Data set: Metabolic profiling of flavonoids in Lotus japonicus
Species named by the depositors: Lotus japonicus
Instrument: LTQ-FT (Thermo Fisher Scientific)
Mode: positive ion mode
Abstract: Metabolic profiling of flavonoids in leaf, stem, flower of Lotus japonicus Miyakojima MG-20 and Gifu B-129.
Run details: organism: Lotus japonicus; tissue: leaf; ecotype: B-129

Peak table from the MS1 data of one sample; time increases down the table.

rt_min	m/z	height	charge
48.14	249.206	1.7e4	-
48.15	235.180	2.8e4	-
48.17	816.984	2.0e4	-
48.17	818.981	1.2e4	1
48.19	814.987	1.9e4	-
48.24	1128.390	1.3e4	1
48.24	1133.346	7.9e3	-
48.28	805.291	2.3e4	1
48.28	517.134	1.5e4	1
48.28	845.283	8.4e3	1
48.29	840.328	1.7e4	1
48.38	786.411	2.8e4	1
48.43	311.995	7.6e3	-
48.50	309.998	2.3e4	1
48.50	308.000	2.0e4	-
48.50	540.612	2.0e4	-
48.50	379.038	8.0e3	-
48.51	377.041	7.7e3	-
48.63	308.000	2.3e4	-
48.63	249.206	1.6e4	-
48.69	784.395	8.5e3	1
48.70	309.997	2.1e4	-
48.72	1191.578	1.2e4	1
48.72	476.249	9.1e3	1
48.75	1249.619	8.8e3	-
48.77	249.206	1.7e4	-
48.80	753.311	9.0e3	1
48.86	1109.662	8.8e3	-
48.87	932.317	1.0e4	-
48.89	811.919	2.0e4	-
48.91	271.188	2.8e4	-
48.92	309.998	2.1e4	-
48.94	405.208	9.0e3	2
49.00	308.000	2.1e4	-
49.00	249.206	1.6e4	-
49.01	985.367	7.6e3	1
49.03	980.411	1.2e4	1
49.05	988.422	1.5e4	1
49.05	993.377	9.2e3	-
49.06	1124.636	1.8e4	-
49.13	1120.727	7.7e3	-
49.15	521.165	2.5e4	1
49.15	543.147	2.4e4	1
49.15	304.642	1.1e4	-
49.16	503.155	1.2e4	-
49.16	932.317	1.1e4	1
49.18	485.144	8.3e3	1
49.28	308.000	2.2e4	-
49.28	249.206	1.6e4	1
49.28	990.179	7.5e3	-
49.32	235.180	2.6e4	-
49.32	609.267	2.0e4	-
49.32	304.641	1.3e4	2
49.33	990.002	1.5e4	-
49.33	1052.003	1.2e4	-
49.35	935.060	9.5e3	-
49.35	1294.620	8.9e3	-
49.36	438.233	1.6e4	1
49.36	443.189	1.3e4	-
49.36	1051.878	1.2e4	-
49.36	1075.343	1.1e4	1
49.36	812.990	7.9e3	-
49.38	1051.815	1.4e4	-
49.38	1201.932	1.3e4	-
49.38	1052.129	1.3e4	-
49.38	1199.859	1.1e4	-
49.38	988.532	8.1e3	-
49.40	988.356	9.0e3	-
49.42	1050.191	1.6e4	-
49.42	1202.074	1.4e4	-
49.42	1122.136	1.2e4	-
49.42	1120.070	1.1e4	-
49.42	1202.002	1.1e4	-
49.42	1049.753	1.0e4	2
49.42	988.239	9.6e3	-
49.43	933.726	1.4e4	-
49.43	973.500	1.1e4	1
49.43	1202.145	1.1e4	-
49.43	1125.639	7.7e3	-
49.43	1121.669	7.6e3	3
49.45	308.001	2.2e4	-
49.45	988.062	1.2e4	-
49.45	1121.736	1.2e4	-
49.45	933.503	1.2e4	-
49.45	1121.869	1.1e4	-
49.45	990.239	9.4e3	-
49.45	1052.066	8.7e3	-
49.46	988.296	2.0e4	-
49.46	990.062	1.1e4	-
49.46	1051.628	1.1e4	-
49.48	1050.003	1.7e4	-
49.48	1199.929	1.4e4	-
49.48	1051.940	1.4e4	-
49.48	1122.069	1.1e4	-
49.48	1122.203	1.1e4	-
49.48	933.558	9.8e3	-
49.50	1049.940	1.3e4	-
49.50	988.001	1.2e4	-
49.50	1199.716	8.7e3	-
49.52	692.385	1.8e4	1
49.52	1119.935	1.5e4	-
49.52	1050.065	1.4e4	-
49.52	1121.937	1.3e4	-
49.52	990.120	1.2e4	-
49.52	933.392	1.1e4	-
49.52	1121.802	8.4e3	-
49.53	309.998	2.4e4	-
49.53	249.206	1.8e4	-
49.53	988.178	1.1e4	-
49.53	1051.752	9.4e3	-
49.55	1119.801	1.3e4	-
49.55	1119.868	9.9e3	-
49.55	405.459	9.2e3	-
49.56	1199.787	9.7e3	-
49.56	405.210	8.3e3	-
49.58	1067.502	1.7e4	1
49.58	1049.814	1.5e4	-
49.58	1050.129	1.1e4	-
49.58	933.281	8.3e3	-
49.58	1199.573	7.7e3	2
49.60	308.000	2.4e4	-
49.60	1049.877	1.1e4	-
49.60	988.119	8.8e3	-
49.60	562.751	8.3e3	-
49.60	1120.137	8.2e3	-
49.65	1200.001	1.3e4	-
49.65	1199.644	7.6e3	-
49.70	990.180	8.3e3	-
49.72	988.474	1.0e4	-
49.72	989.944	1.0e4	-
49.73	308.000	2.2e4	-
49.73	988.356	8.9e3	-
49.73	541.281	8.4e3	-
49.76	988.120	8.4e3	-
49.76	379.038	8.1e3	-
49.76	304.642	7.8e3	-
49.78	405.208	1.1e4	-
49.78	649.287	8.5e3	-
49.78	377.041	8.0e3	-
49.80	561.839	2.1e4	2
49.80	1126.686	1.5e4	-
49.83	1049.942	1.0e4	-
49.85	380.032	1.7e4	-
49.87	235.180	2.8e4	1
49.88	249.206	1.9e4	-
49.88	810.893	1.3e4	-
49.90	821.406	1.0e4	2
49.92	1119.727	9.9e3	-
49.92	376.033	7.7e3	-
49.93	309.998	2.1e4	-
49.95	551.351	7.8e3	-
49.97	540.947	1.9e4	-
49.97	917.458	1.1e4	-
49.97	939.440	8.2e3	-
51.02	1101.696	1.8e4	1
51.05	1123.677	7.9e3	1
51.08	405.208	1.6e4	-
51.08	304.638	7.5e3	2
51.19	408.493	1.4e4	-
51.22	457.968	2.1e4	-
51.22	304.644	1.7e4	2
51.22	203.096	1.1e4	3
51.22	270.143	1.1e4	3
51.22	459.966	9.9e3	-
51.22	407.501	7.5e3	2
51.26	304.640	2.3e4	2
51.30	304.637	1.0e4	2
51.32	405.459	2.4e4	-
51.32	814.964	1.6e4	-
51.32	610.271	1.2e4	1
51.32	407.494	1.2e4	-
51.32	405.203	9.3e3	-
51.32	203.093	8.5e3	-
51.47	816.961	1.6e4	-
51.51	408.494	1.8e4	2
51.51	842.380	1.8e4	2
51.51	304.644	1.8e4	2
51.51	407.496	1.7e4	2
51.51	455.971	1.7e4	-
51.51	405.711	1.4e4	-
51.51	459.967	1.1e4	-
51.51	203.095	1.1e4	3
51.51	408.500	9.5e3	2
51.51	407.501	8.8e3	2
51.54	203.097	1.1e4	3
51.62	1113.081	7.6e3	-
51.73	457.968	1.9e4	-
51.73	270.141	1.2e4	3
51.76	304.644	1.8e4	2
51.76	407.496	1.8e4	-
51.76	203.096	1.1e4	-
51.76	407.501	9.3e3	-
51.76	409.493	9.1e3	1
51.76	480.985	8.3e3	-
51.76	309.998	7.8e3	-
51.80	408.496	1.9e4	2
51.80	811.396	1.4e4	-
51.83	816.964	1.9e4	-
51.83	610.271	1.2e4	-
51.93	270.309	9.0e3	-
